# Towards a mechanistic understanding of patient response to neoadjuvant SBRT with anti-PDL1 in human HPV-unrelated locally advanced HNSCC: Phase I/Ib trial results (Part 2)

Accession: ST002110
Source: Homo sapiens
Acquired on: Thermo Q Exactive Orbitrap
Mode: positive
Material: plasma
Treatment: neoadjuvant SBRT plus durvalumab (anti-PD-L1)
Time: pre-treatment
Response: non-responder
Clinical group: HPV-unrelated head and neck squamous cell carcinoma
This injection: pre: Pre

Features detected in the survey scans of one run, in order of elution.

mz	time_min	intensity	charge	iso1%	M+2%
98.071	3.66	9.2e3	-	-	-
112.519	3.66	2.7e3	-	-	-
125.090	3.67	2.3e4	-	-	-
122.924	3.67	4.8e3	-	-	-
282.168	3.67	3.1e3	-	-	-
219.976	3.67	2.9e3	-	-	-
355.281	3.67	1.8e3	-	-	-
808.074	3.67	1.7e3	-	-	-
99.055	3.67	2.1e4	-	-	-
100.063	3.67	1.5e4	-	-	-
769.556	3.67	6.2e3	-	-	-
753.588	3.67	3.6e3	-	-	-
675.543	3.67	3.4e3	-	-	-
867.543	3.67	3.0e3	1	86	-
600.280	3.67	2.8e3	-	-	-
151.123	3.67	2.8e3	-	-	-
167.999	3.67	2.7e3	-	-	-
268.263	3.67	2.4e3	-	-	-
775.545	3.67	2.1e3	-	-	-
443.333	3.67	2.0e3	-	-	-
716.523	3.67	2.0e3	-	-	-
226.159	3.67	1.6e3	-	-	-
137.025	3.67	1.5e3	-	-	-
71.060	3.68	1.2e4	-	-	-
838.509	3.68	8.4e3	1	56	-
359.240	3.68	5.7e3	-	-	-
724.526	3.68	4.4e3	-	-	-
114.074	3.68	4.2e3	-	-	-
560.501	3.68	3.4e3	-	-	-
538.519	3.68	2.9e3	-	-	-
742.534	3.68	2.7e3	-	-	-
797.587	3.68	2.4e3	-	-	-
792.549	3.68	2.3e3	-	-	-
399.308	3.68	2.1e3	-	-	-
730.593	3.68	1.9e3	-	-	-
93.057	3.68	1.8e3	-	-	-
239.118	3.69	3.6e4	1	16	-
236.998	3.69	2.6e4	1	10	-
88.068	3.69	1.3e4	-	-	-
181.930	3.69	1.1e4	-	-	-
217.104	3.69	1.0e4	-	-	-
233.110	3.69	5.2e3	-	-	-
164.998	3.69	4.2e3	-	-	-
754.535	3.69	4.0e3	-	-	-
790.571	3.69	3.6e3	-	-	-
890.538	3.69	3.4e3	-	-	-
261.130	3.69	2.9e3	-	-	-
797.527	3.69	2.8e3	-	-	-
104.024	3.69	2.5e3	-	-	-
231.251	3.69	2.1e3	-	-	-
140.011	3.69	2.0e3	-	-	-
790.534	3.70	5.4e3	-	-	-
130.095	3.70	4.1e3	-	-	-
807.633	3.70	3.6e3	-	-	-
122.978	3.70	3.1e3	-	-	-
865.524	3.70	3.0e3	-	-	-
201.073	3.70	1.4e3	-	-	-
584.262	3.71	9.0e3	-	-	-
123.092	3.71	4.4e3	-	-	-
778.534	3.71	2.7e3	-	-	-
888.523	3.71	2.7e3	-	-	-
585.270	3.72	9.5e4	1	43	7
629.234	3.72	3.3e4	1	42	11
163.001	3.72	1.0e4	-	-	-
299.138	3.72	1.0e4	1	24	-
607.252	3.72	1.0e4	-	-	-
90.091	3.72	4.4e3	-	-	-
651.216	3.72	3.2e3	-	-	-
729.159	3.72	2.2e3	-	-	-
125.084	3.72	2.0e3	-	-	-
243.941	3.72	7.7e3	-	-	-
687.192	3.72	6.0e3	-	-	-
250.177	3.72	4.6e3	-	-	-
750.407	3.72	3.5e3	-	-	-
179.063	3.72	2.7e3	-	-	-
74.096	3.73	2.7e5	1	5	-
103.955	3.73	2.5e5	1	2	41
247.166	3.73	5.3e4	1	13	-
138.906	3.73	4.0e4	-	-	-
121.966	3.73	2.5e4	-	-	-
208.891	3.73	1.8e4	-	-	-
194.117	3.73	1.5e4	-	-	-
185.115	3.73	1.4e4	-	-	-
306.819	3.73	1.3e4	-	-	-
118.122	3.73	1.3e4	-	-	-
130.159	3.73	1.1e4	-	-	-
262.180	3.73	8.5e3	-	-	-
123.964	3.73	8.5e3	-	-	-
258.980	3.73	8.4e3	-	-	-
256.820	3.73	8.4e3	-	-	-
176.143	3.73	8.2e3	-	-	-
135.003	3.73	6.4e3	-	-	-
160.996	3.73	6.4e3	-	-	-
308.816	3.73	6.1e3	-	-	-
116.082	3.73	5.9e3	-	-	-
254.823	3.73	5.7e3	-	-	-
171.185	3.73	5.4e3	-	-	-
106.000	3.73	5.4e3	-	-	-
264.852	3.73	5.3e3	-	-	-
248.056	3.73	5.1e3	-	-	-
